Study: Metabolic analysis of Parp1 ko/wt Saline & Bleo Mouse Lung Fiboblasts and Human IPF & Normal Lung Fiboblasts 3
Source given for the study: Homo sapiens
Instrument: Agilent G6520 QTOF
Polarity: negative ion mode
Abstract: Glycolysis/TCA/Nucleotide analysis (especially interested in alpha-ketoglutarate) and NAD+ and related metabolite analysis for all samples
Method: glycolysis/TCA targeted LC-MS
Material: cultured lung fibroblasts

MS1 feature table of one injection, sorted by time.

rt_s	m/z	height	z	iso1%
574	884.005	5.7e2	-	-
575	208.070	9.7e2	-	-
576	262.059	6.8e2	-	-
577	253.216	8.9e2	-	-
577	142.022	6.3e2	-	-
577	130.088	6.3e2	-	-
577	332.914	5.5e2	-	-
578	241.216	1.3e3	-	-
578	248.042	1.3e3	-	-
578	209.936	4.8e2	-	-
579	177.037	7.6e2	-	-
580	250.041	5.4e2	-	-
582	269.243	6.7e2	-	-
582	357.924	6.1e2	-	-
582	134.046	5.7e2	-	-
582	276.050	5.1e2	-	-
582	181.003	4.8e2	-	-
583	192.959	5.2e2	-	-
584	258.922	1.2e3	-	-
584	174.990	8.1e2	-	-
584	339.018	5.0e2	-	-
585	125.044	5.7e2	-	-
586	345.088	7.7e2	-	-
586	136.890	7.4e2	-	-
586	269.248	6.4e2	-	-
587	286.914	8.3e2	-	-
587	209.068	6.1e2	-	-
587	173.956	5.9e2	-	-
587	271.082	5.7e2	-	-
587	1034.991	5.5e2	-	-
587	276.046	5.1e2	-	-
588	176.988	8.9e2	-	-
588	245.044	8.7e2	-	-
589	274.052	1.1e3	-	-
592	417.070	8.4e2	-	-
594	728.994	8.9e2	-	-
594	176.984	8.4e2	-	-
594	199.169	6.4e2	-	-
594	136.937	5.1e2	-	-
594	994.021	5.0e2	-	-
595	284.265	1.0e3	-	-
595	177.042	7.4e2	-	-
595	209.932	5.9e2	-	-
595	332.918	5.5e2	-	-
596	176.044	1.2e3	-	-
596	115.038	5.5e2	-	-
597	312.909	8.5e2	-	-
597	197.807	7.4e2	-	-
597	211.065	5.8e2	-	-
597	417.078	5.5e2	-	-
598	603.957	5.7e2	-	-
598	339.027	5.1e2	-	-
599	288.907	6.1e2	-	-
599	347.013	5.6e2	-	-
599	192.065	5.1e2	-	-
600	200.130	5.1e2	-	-
601	262.060	7.0e2	-	-
602	253.214	8.3e2	-	-
602	245.040	7.4e2	-	-
602	269.247	6.6e2	-	-
602	316.060	4.8e2	-	-
603	171.101	1.2e3	-	-
603	134.042	4.9e2	-	-
605	1176.234	8.0e2	-	-
605	1080.008	7.1e2	-	-
605	249.973	5.1e2	-	-
606	209.068	6.0e2	-	-
607	209.064	6.5e2	-	-
608	339.032	5.1e2	-	-
608	242.173	4.9e2	-	-
609	133.049	7.8e2	-	-
610	245.041	8.7e2	-	-
610	185.154	5.5e2	-	-
611	981.773	4.8e2	-	-
612	271.156	5.2e2	-	-
613	417.072	6.2e2	-	-
613	968.999	5.8e2	-	-
613	136.965	5.3e2	-	-
614	299.001	8.5e2	-	-
615	325.016	7.5e2	-	-
615	250.036	5.4e2	-	-
617	136.891	7.8e2	-	-
617	332.916	5.7e2	-	-
617	276.046	5.5e2	-	-
618	130.086	6.0e2	-	-
618	249.977	5.0e2	-	-
618	199.166	4.9e2	-	-
620	330.918	7.8e2	-	-
620	174.989	5.1e2	-	-
620	263.053	1.2e3	-	-
621	129.091	1.1e3	-	-
621	299.006	1.1e3	-	-
621	274.051	8.3e2	-	-
621	293.175	5.1e2	-	-
622	161.840	5.3e2	-	-
624	347.010	5.5e2	-	-
624	280.976	5.1e2	-	-
626	325.015	9.0e2	-	-
627	116.970	9.8e2	-	-
627	387.021	8.4e2	-	-
